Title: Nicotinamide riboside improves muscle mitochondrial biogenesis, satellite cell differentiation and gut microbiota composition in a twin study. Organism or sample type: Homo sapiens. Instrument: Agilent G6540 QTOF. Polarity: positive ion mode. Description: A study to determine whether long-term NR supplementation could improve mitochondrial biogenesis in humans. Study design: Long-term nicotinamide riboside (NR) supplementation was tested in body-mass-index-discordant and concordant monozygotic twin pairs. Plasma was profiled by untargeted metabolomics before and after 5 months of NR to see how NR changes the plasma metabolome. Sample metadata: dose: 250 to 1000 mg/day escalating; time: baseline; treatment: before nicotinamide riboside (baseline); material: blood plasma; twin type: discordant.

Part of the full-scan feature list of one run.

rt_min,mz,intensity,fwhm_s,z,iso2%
4.01,199.131,8.5e2,11,-,-
4.01,513.419,7.9e2,34,-,-
4.01,237.232,6.4e2,27,-,-
4.01,391.340,5.5e2,9,-,-
4.01,155.118,5.0e2,9,-,-
4.01,344.229,4.7e2,13,-,-
4.01,290.284,4.5e2,4,-,-
4.01,252.207,3.8e2,10,-,-
4.01,224.127,3.8e2,4,-,-
4.02,262.253,6.7e2,10,-,-
4.02,256.177,5.0e2,10,-,-
4.02,131.163,4.9e2,9,-,-
4.02,153.138,4.4e2,30,-,-
4.04,514.422,5.2e2,4,-,-
4.04,295.209,4.5e2,4,-,-
4.05,126.110,4.2e2,7,-,-
4.06,204.171,3.7e2,3,-,-
4.07,257.147,1.1e3,3,-,-
4.07,157.133,6.2e2,17,-,-
4.07,273.121,6.0e2,2,-,-
4.08,168.123,8.6e2,3,-,-
4.08,227.154,8.2e2,5,-,-
4.08,520.335,3.8e2,14,-,-
4.09,179.005,1.4e3,5,-,-
4.09,208.134,4.6e2,11,-,-
4.09,124.039,3.9e2,7,-,-
4.11,391.344,5.3e2,12,-,-
4.11,199.180,4.2e2,24,-,-
4.12,114.065,5.1e2,7,-,-
4.12,256.173,4.5e2,4,-,-
4.13,192.139,2.1e3,55,-,-
4.13,143.118,1.2e3,27,-,-
4.13,226.159,1.2e3,7,-,-
4.13,322.288,7.1e2,7,-,-
4.13,229.197,4.6e2,12,-,-
4.15,316.321,6.1e2,11,-,-
4.15,369.345,3.9e2,4,-,-
4.16,339.346,1.1e3,12,1,-
4.16,152.071,7.5e2,6,-,-
4.16,309.297,4.3e2,6,-,-
4.17,146.092,1.2e3,4,-,-
4.17,295.211,6.0e2,6,-,-
4.17,153.138,5.6e2,6,-,-
4.17,702.527,4.3e2,7,-,-
4.18,565.565,6.9e2,17,1,-
4.18,188.129,6.7e2,7,-,-
4.18,213.142,4.9e2,10,-,-
4.18,229.201,4.8e2,4,-,-
4.18,153.102,4.0e2,7,-,-
4.19,266.223,1.1e3,23,-,-
4.19,242.224,8.5e2,9,-,-
4.19,923.011,8.4e2,23,-,-
4.19,311.312,7.6e2,7,-,-
4.19,615.485,6.9e2,36,-,-
4.19,251.185,6.8e2,13,-,-
4.19,496.339,6.2e2,10,-,-
4.19,256.176,5.2e2,10,-,-
4.19,199.179,4.9e2,13,-,-
4.19,724.509,4.7e2,4,-,-
4.19,300.202,4.4e2,13,-,-
4.19,196.126,4.4e2,10,-,-
4.19,150.113,4.2e2,4,-,-
4.20,175.072,1.3e3,5,-,-
4.20,111.091,7.6e2,4,-,-
4.20,237.231,5.9e2,7,-,-
4.20,157.170,5.5e2,12,-,-
4.20,141.102,4.7e2,14,-,-
4.21,679.511,1.0e3,13,1,-
4.21,158.154,4.8e2,12,-,-
4.23,84.081,1.7e3,5,-,-
4.23,210.051,9.5e2,4,-,-
4.23,428.337,8.8e2,11,-,-
4.23,272.233,7.4e2,11,-,-
4.23,243.134,4.6e2,5,-,-
4.24,149.060,1.5e3,5,-,-
4.24,212.144,1.3e3,38,-,-
4.24,258.108,8.8e2,3,-,-
4.24,103.054,8.6e2,4,-,-
4.24,658.511,8.1e2,21,-,-
4.24,226.187,5.8e2,4,-,-
4.24,392.245,4.7e2,5,-,-
4.24,181.133,4.0e2,13,-,-
4.24,170.128,3.8e2,6,-,-
4.25,246.108,1.1e3,4,-,-
4.25,244.192,9.6e2,34,-,-
4.25,312.229,8.4e2,3,-,-
4.25,828.532,7.8e2,4,1,-
4.25,226.025,7.0e2,5,-,-
4.25,382.379,5.8e2,10,-,-
4.25,381.339,5.2e2,7,-,-
4.25,392.288,5.1e2,16,-,-
4.25,124.039,4.9e2,4,-,-
4.25,358.092,4.9e2,14,-,-
4.25,238.188,4.6e2,5,-,-
4.25,197.130,4.1e2,6,-,-
4.25,352.319,3.7e2,4,-,-
4.26,168.123,1.0e3,3,-,-
4.26,227.176,9.7e2,13,-,-
4.26,239.151,8.5e2,5,-,-
4.26,145.075,5.6e2,4,-,-
4.26,185.164,4.9e2,4,-,-
4.26,169.133,4.2e2,20,-,-
4.28,276.196,9.5e2,9,-,-
4.28,359.124,7.8e2,9,-,-
4.28,195.185,7.2e2,6,-,-
4.28,428.385,4.5e2,13,-,-
4.28,347.316,4.2e2,13,-,-
4.28,139.049,4.1e2,14,-,-
4.29,384.348,1.4e3,16,-,-
4.29,175.108,1.2e3,21,-,-
4.29,385.349,6.4e2,6,-,-
4.29,196.145,6.3e2,8,-,-
4.29,242.220,5.2e2,5,-,-
4.29,440.381,4.7e2,10,-,-
4.29,435.180,4.2e2,12,-,-
4.29,290.108,3.7e2,4,-,-
4.29,198.158,3.7e2,7,-,-
4.30,172.098,1.1e3,3,-,-
4.30,243.137,6.7e2,7,-,-
4.30,149.023,4.0e2,5,-,-
4.31,794.550,7.3e2,5,-,-
4.31,394.165,6.7e2,5,-,-
4.31,266.105,6.3e2,3,-,-
4.31,483.181,5.8e2,2,-,-
4.31,702.537,5.3e2,23,-,-
4.31,237.173,4.9e2,4,-,-
4.32,337.144,2.0e3,9,-,-
4.32,312.157,7.1e2,12,-,-
4.32,391.338,4.0e2,5,-,-
4.32,408.334,3.8e2,6,-,-
4.33,364.143,5.2e2,10,-,-
4.33,224.175,5.1e2,7,-,-
4.33,498.397,4.1e2,13,-,-
4.33,585.476,3.8e2,12,-,-
4.34,130.065,2.2e3,6,-,-
4.34,114.056,1.2e3,19,-,-
4.34,322.283,7.2e2,12,-,-
4.34,469.436,5.8e2,7,-,-
4.34,795.551,5.0e2,5,-,-
4.34,416.149,4.8e2,10,-,-
4.34,372.274,4.3e2,3,-,-
4.34,283.174,4.0e2,15,-,-
4.35,143.073,2.2e3,4,-,-
4.35,142.065,1.6e3,3,-,-
4.35,115.055,1.5e3,4,-,-
4.35,170.060,1.4e3,3,-,-
4.35,117.058,1.3e3,4,-,-
4.35,446.137,7.7e2,4,-,-
4.35,170.128,7.0e2,6,-,-
4.36,227.080,1.6e3,3,-,-
4.36,375.099,9.7e2,6,-,-
4.36,688.172,9.6e2,3,-,-
4.36,249.135,9.3e2,4,-,-
4.36,157.075,8.8e2,2,-,-
4.36,265.035,7.8e2,4,-,-
4.36,408.179,7.7e2,11,-,-
4.36,218.093,7.1e2,3,-,-
4.36,145.083,6.6e2,3,-,-
4.36,475.133,6.2e2,4,-,-
4.36,432.119,5.8e2,6,-,-
4.36,402.101,5.7e2,4,-,-
4.36,598.250,5.4e2,4,-,-
4.36,312.323,5.2e2,4,-,-
4.36,351.329,5.2e2,7,-,-
4.36,601.472,4.6e2,4,-,-
4.36,196.023,3.9e2,12,-,-
4.37,192.066,1.6e3,4,-,-
4.37,105.954,1.1e3,29,-,-
4.37,520.056,6.6e2,3,-,-
4.37,158.083,6.5e2,4,-,-
4.37,471.113,4.5e2,2,-,-
4.37,432.123,4.2e2,6,-,-
4.37,516.243,4.2e2,2,-,-
4.38,115.086,1.6e3,3,-,-
4.38,174.124,6.4e2,26,-,-
4.38,262.254,6.1e2,7,-,-
4.38,136.075,5.4e2,4,-,-
4.38,251.183,4.7e2,7,-,-
4.38,360.126,4.3e2,6,-,-
4.38,316.321,4.3e2,7,-,-
4.39,251.186,6.5e2,6,-,-
4.39,428.384,6.4e2,20,-,-
4.39,266.177,4.3e2,7,-,-
4.39,430.165,4.2e2,12,-,-
4.40,227.175,1.2e3,20,-,-
4.40,72.080,1.0e3,4,-,-
4.40,193.143,8.0e2,5,-,-
4.40,282.278,6.4e2,5,-,-
4.40,359.122,6.1e2,10,-,-
4.40,391.341,4.7e2,9,-,-
4.40,430.159,4.3e2,4,-,-
4.40,454.372,4.1e2,7,-,-
4.41,171.149,5.7e2,48,-,-
4.41,89.060,5.1e2,13,-,-
4.41,308.268,4.8e2,9,-,-
4.41,541.453,4.0e2,10,-,-
4.42,322.286,5.5e2,18,-,-
4.42,325.202,4.4e2,6,-,-
4.43,242.222,7.4e2,12,-,-
4.43,257.222,5.9e2,9,-,-
